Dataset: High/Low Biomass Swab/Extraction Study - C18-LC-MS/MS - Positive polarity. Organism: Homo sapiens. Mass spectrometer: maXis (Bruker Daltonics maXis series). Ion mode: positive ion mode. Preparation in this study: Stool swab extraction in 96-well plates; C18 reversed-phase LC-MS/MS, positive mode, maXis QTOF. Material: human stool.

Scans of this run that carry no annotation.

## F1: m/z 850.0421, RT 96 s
# ProductMz	Int.
168.068	189
172.097	193
183.956	212
185.941	203
245.942	226
250.909	193
308.964	203
319.937	160
355.941	212
357.985	193
388.989	179
389.134	307
391.928	208
428.831	245
451.961	175
474.896	222
486.026	208
514.568	236
559.254	274
571.498	184
594.041	264
639.433	208
658.609	222
662.308	335
695.968	198
709.010	170
740.323	344
761.000	184
766.572	292
771.407	241
787.694	189
789.162	208
808.002	1000
808.989	321
810.000	203
850.048	453

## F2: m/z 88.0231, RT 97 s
# ProductMz	Int.
74.938	388
76.516	454
88.023	1000

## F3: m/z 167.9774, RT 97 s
# ProductMz	Int.
84.956	410
98.955	256
99.968	333
105.962	427
116.964	376
118.959	410
120.984	342
121.975	393
125.086	539
125.955	581
125.986	641
126.138	171
126.963	436
128.017	470
135.931	273
139.046	530
139.984	1000
143.963	197
143.989	444
144.963	427
144.997	308
146.032	496
148.063	436
148.979	470
149.971	316
151.039	675
158.011	444
162.005	897
163.001	410
164.035	461
167.976	727

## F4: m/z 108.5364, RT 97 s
# ProductMz	Int.
90.946	755
97.025	1000
99.125	224

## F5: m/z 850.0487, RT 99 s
# ProductMz	Int.
189.923	175
227.923	175
232.924	192
245.939	242
248.913	158
254.962	167
259.961	150
317.950	188
328.974	175
329.963	179
339.947	150
353.391	183
359.943	142
411.944	204
460.983	162
462.016	158
484.738	171
501.002	267
561.254	192
563.970	208
623.371	242
662.016	167
663.777	208
675.979	213
696.655	183
754.406	167
806.204	142
807.883	250
808.004	1000
808.095	217
808.992	288
809.035	217
809.199	296
810.017	167
814.359	158
850.036	467

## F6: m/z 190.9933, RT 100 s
# ProductMz	Int.
87.045	272
104.981	218
105.030	173
105.961	257
105.978	223
106.973	248
116.965	366
117.071	243
121.965	149
125.985	213
127.949	282
130.088	450
131.005	252
134.985	252
136.942	183
138.985	218
139.978	193
143.996	475
145.014	178
148.180	282
148.966	277
149.967	450
151.945	144
159.966	114
161.072	401
162.011	297
163.941	233
166.977	188
167.977	1000
168.009	238
168.073	208
168.979	262
179.033	158
183.108	252
189.061	183
190.993	223

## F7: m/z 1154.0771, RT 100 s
# ProductMz	Int.
153.023	56
177.020	80
187.111	80
232.257	55
233.079	1000
233.142	107
234.078	182
235.080	93
237.105	111
249.996	71
506.916	91
558.018	73
593.280	107
613.463	87
674.035	51
677.048	67
679.710	82
872.554	105
888.945	56
893.747	62
896.037	67
913.878	65
922.017	75
922.082	100
943.993	65
953.375	69
981.044	78
999.827	62
1001.551	93
1005.966	75
1006.793	65
1023.961	58
1037.948	73
1076.416	120
1090.053	105
1118.994	58

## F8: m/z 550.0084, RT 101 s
# ProductMz	Int.
115.959	462
135.971	294
150.064	328
152.956	471
160.986	462
238.995	370
268.926	319
282.053	395
320.337	328
321.206	311
329.973	294
333.166	538
336.032	319
337.053	336
339.940	538
395.000	286
395.486	571
446.978	613
451.551	428
464.867	328
467.137	504
474.939	353
483.469	336
492.905	479
495.305	420
504.203	428
505.282	471
506.281	294
513.180	294
519.006	445
519.500	471
519.604	361
527.010	1000
531.335	386
531.491	479
538.522	420

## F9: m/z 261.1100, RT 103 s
# ProductMz	Int.
93.966	764
111.119	333
161.128	722
162.005	236
164.902	597
180.916	681
181.864	306
186.114	694
196.918	847
199.024	889
201.046	514
202.993	1000
203.031	681
204.040	778
211.126	653
218.081	750
221.044	667
221.119	500
222.030	1000
226.146	806
228.130	861
229.071	611
238.074	278
239.056	375
243.162	653
257.043	611
259.103	681

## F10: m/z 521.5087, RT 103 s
# ProductMz	Int.
130.064	348
173.009	252
190.971	319
227.932	296
233.069	400
243.048	363
244.930	430
257.939	281
259.939	319
274.929	385
275.817	319
277.921	415
308.904	355
313.207	378
321.965	489
329.944	415
331.977	207
341.249	215
346.374	526
358.033	496
365.133	244
368.957	459
414.267	259
434.934	319
453.958	348
457.204	467
465.193	259
475.168	267
476.157	281
478.272	267
483.849	319
498.493	1000
507.484	422
508.000	296
509.897	259
510.014	481

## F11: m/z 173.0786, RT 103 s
# ProductMz	Int.
92.967	167
105.035	214
105.089	219
109.104	205
110.011	144
115.098	200
119.856	242
128.106	172
131.030	274
131.850	177
132.001	228
139.072	260
144.008	237
148.022	195
149.944	191
150.015	711
167.033	228
173.077	1000

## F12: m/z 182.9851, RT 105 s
# ProductMz	Int.
95.091	406
97.967	925
97.990	511
99.078	241
101.946	474
113.965	496
116.000	203
119.039	361
120.881	218
123.084	444
125.990	263
128.944	233
130.977	414
131.976	346
134.106	60
141.055	398
141.958	857
142.967	586
143.996	376
144.861	526
153.959	542
155.993	353
157.804	466
159.969	1000
160.075	316
164.048	451
164.956	353
164.994	263
167.108	128
169.947	549
172.975	398
177.985	519

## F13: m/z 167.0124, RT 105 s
# ProductMz	Int.
84.958	1000
96.938	311
98.957	265
102.966	358
105.032	417
105.974	285
106.852	311
107.031	258
108.942	371
116.965	344
121.100	252
122.969	225
123.077	298
125.914	318
125.986	861
126.959	311
130.968	331
139.051	358
139.981	344
140.954	324
140.989	338
143.997	550
144.960	311
146.050	79
147.037	271
149.971	311
151.101	212
151.994	391
154.047	305

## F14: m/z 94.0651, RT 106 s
# ProductMz	Int.
80.036	385
82.538	646
83.037	531
91.544	604
94.065	1000

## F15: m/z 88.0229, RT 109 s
# ProductMz	Int.
88.022	1000

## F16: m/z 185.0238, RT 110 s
# ProductMz	Int.
85.064	285
97.971	285
97.990	335
101.948	82
103.990	304
104.947	209
116.000	335
116.015	127
125.987	557
127.973	234
128.953	44
139.076	374
139.983	266
140.077	146
142.958	240
143.998	1000
146.029	297
156.035	240
162.005	588
163.021	139
164.033	279
167.008	297
167.104	335
170.972	374
180.011	240

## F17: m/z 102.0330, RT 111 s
# ProductMz	Int.
79.019	935
84.960	374
88.024	1000
91.027	266
97.027	649

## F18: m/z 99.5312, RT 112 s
# ProductMz	Int.
80.992	557
87.002	657
88.022	500
97.032	1000
98.006	771

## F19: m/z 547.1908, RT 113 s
# ProductMz	Int.
109.104	446
115.962	256
133.970	207
194.945	339
214.878	207
216.028	322
219.031	256
221.879	380
229.920	339
233.091	438
282.036	149
318.252	273
337.109	1000
338.109	496
339.112	421
341.139	182
388.315	215
412.206	421
435.050	471
436.981	554
438.945	231
444.947	322
444.997	207
447.214	372
466.098	446
472.088	339
489.882	116
492.486	364
500.073	198
500.478	595
520.700	289
527.004	355
527.496	579
527.803	174
528.425	124
529.756	306

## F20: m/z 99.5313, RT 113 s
# ProductMz	Int.
79.014	452
87.002	778
88.023	421
97.030	1000

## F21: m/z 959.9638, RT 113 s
# ProductMz	Int.
82.024	311
120.030	267
271.027	273
395.486	435
396.748	292
408.786	261
488.699	391
503.908	280
555.171	193
598.935	261
603.005	391
605.204	261
620.986	298
677.038	335
704.749	205
713.947	224
763.883	317
784.065	255
788.916	155
815.943	217
819.872	149
822.846	205
825.032	273
827.798	329
834.821	193
846.835	174
901.186	186
932.429	242
932.763	199
940.958	609
941.161	329
941.490	199
944.250	186
955.955	180
957.995	360
959.964	1000

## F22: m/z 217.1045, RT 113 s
# ProductMz	Int.
95.900	161
105.030	358
115.979	140
123.112	222
125.987	290
141.086	251
148.013	186
154.979	97
159.969	158
175.992	147
176.932	136
177.997	168
195.048	226
197.018	143
198.994	176
203.107	54
211.959	136
212.953	111
217.103	1000

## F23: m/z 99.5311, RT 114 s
# ProductMz	Int.
79.021	392
87.013	216
88.001	365
88.022	1000
97.028	797
97.988	318

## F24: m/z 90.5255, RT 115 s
# ProductMz	Int.
79.019	1000
79.303	93
87.507	293
88.024	884
88.524	338
90.524	276

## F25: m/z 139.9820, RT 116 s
# ProductMz	Int.
80.027	357
80.942	143
81.069	403
82.027	422
98.951	299
113.045	253
116.963	448
117.968	266
121.970	331
123.040	78
125.966	169
126.958	305
134.983	253
137.025	442
139.983	1000

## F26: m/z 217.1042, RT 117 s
# ProductMz	Int.
105.030	101
113.960	106
115.980	137
125.990	126
131.064	72
150.942	11
158.081	97
166.982	85
173.066	85
173.111	106
175.005	63
176.100	112
176.930	115
177.202	11
179.007	126
183.102	99
189.151	29
191.122	135
194.943	169
195.046	151
197.010	173
198.971	128
199.179	121
201.117	112
203.107	144
205.018	157
217.106	1000

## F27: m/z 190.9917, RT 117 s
# ProductMz	Int.
84.960	231
87.041	271
95.084	261
98.957	181
105.962	236
112.043	25
121.975	246
125.986	513
126.945	161
127.093	85
130.084	513
139.979	266
143.958	191
144.972	286
148.054	196
149.948	211
149.978	226
149.998	201
150.969	266
157.981	307
162.007	281
166.982	477
167.981	1000
168.983	342
172.074	171
174.090	251
176.932	191
184.126	276

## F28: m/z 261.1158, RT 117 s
# ProductMz	Int.
81.902	64
143.999	769
144.079	680
157.035	564
157.095	115
162.007	590
167.010	808
170.915	359
182.012	782
187.029	321
194.956	590
202.003	513
203.033	1000
211.942	834
212.023	564
215.999	513
216.938	423
220.026	667
221.048	821
227.161	846
229.279	654
240.050	526
244.190	821
245.222	513
248.161	628
259.119	846

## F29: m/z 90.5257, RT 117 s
# ProductMz	Int.
79.016	549
79.039	115
79.090	99
83.015	214
87.006	346
88.024	1000

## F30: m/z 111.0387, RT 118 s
# ProductMz	Int.
87.002	396
88.023	1000
97.026	455
97.996	425
99.012	485
109.031	358

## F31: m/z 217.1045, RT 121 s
# ProductMz	Int.
100.024	68
100.076	147
105.034	37
116.006	130
126.113	113
137.097	193
150.017	178
157.038	207
158.079	176
159.974	150
161.092	28
167.077	147
175.937	82
176.988	136
181.208	82
183.102	156
184.115	167
194.950	139
195.220	170
195.945	127
217.106	1000

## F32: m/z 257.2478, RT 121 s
# ProductMz	Int.
97.062	521
138.947	52
166.905	542
177.168	531
181.085	427
201.181	438
204.975	583
213.034	521
214.080	688
219.019	625
221.148	458
230.952	406
235.980	531
239.147	490
240.154	531
257.251	1000

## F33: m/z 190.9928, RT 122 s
# ProductMz	Int.
77.963	316
84.961	204
86.958	218
87.045	262
88.074	107
98.955	169
105.963	200
116.968	164
121.963	156
125.986	200
127.908	84
130.085	1000
136.951	253
139.985	324
143.998	200
144.978	173
145.002	253
147.013	67
148.970	502
149.003	187
149.966	671
151.076	191
154.967	253
162.004	173
162.212	120
163.026	240
165.979	200
166.948	222
166.984	218
167.980	725
168.973	387
169.866	182
169.973	40
173.904	93

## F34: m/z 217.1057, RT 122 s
# ProductMz	Int.
105.032	593
123.119	214
124.038	286
149.013	242
158.922	341
160.991	269
172.121	93
174.954	264
176.931	269
179.004	324
185.144	27
189.085	220
193.944	236
194.946	258
198.044	286
199.954	341
201.083	264
211.198	176
214.092	192
217.106	1000

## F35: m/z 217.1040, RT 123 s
# ProductMz	Int.
88.955	275
96.085	215
98.995	21
105.039	240
106.050	249
132.008	279
155.071	197
158.082	197
158.106	253
159.969	232
171.995	283
173.069	34
174.970	253
176.930	202
176.959	146
177.984	232
179.001	227
181.012	69
183.105	185
193.949	215
194.940	502
197.016	146
217.103	1000

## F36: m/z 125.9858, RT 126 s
# ProductMz	Int.
74.897	146
81.047	375
84.957	1000
93.032	323
102.991	328
121.021	354
124.032	318
124.056	297

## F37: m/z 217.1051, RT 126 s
# ProductMz	Int.
84.960	59
95.084	98
104.947	171
105.031	168
105.051	154
113.962	179
124.080	157
126.985	104
134.941	106
140.916	157
143.993	297
158.081	140
159.015	118
160.989	45
170.115	165
170.993	87
174.111	81
175.107	154
176.936	106
179.984	92
182.084	132
183.105	123
186.934	92
192.954	137
193.001	92
194.945	76
195.100	84
212.971	157
217.106	1000

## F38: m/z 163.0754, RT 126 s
# ProductMz	Int.
95.082	347
97.990	355
105.030	364
105.081	107
106.037	306
125.986	438
139.982	1000
140.989	364
143.999	223
144.980	413
146.931	248
149.079	397
149.976	347
152.033	479
152.067	471
157.976	504
163.072	529

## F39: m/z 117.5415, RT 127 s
# ProductMz	Int.
100.036	1000
108.962	729

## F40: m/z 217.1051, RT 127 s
# ProductMz	Int.
103.083	154
125.988	81
132.005	62
135.151	11
139.039	110
146.998	73
154.999	112
158.084	121
159.964	55
160.994	132
162.012	152
165.163	101
171.995	99
176.055	68
186.931	132
186.994	145
188.973	81
189.041	84
191.012	95
193.952	119
194.013	123
195.028	88
195.048	139
196.135	115
206.078	174
206.172	31
212.959	161
213.926	68
217.104	1000
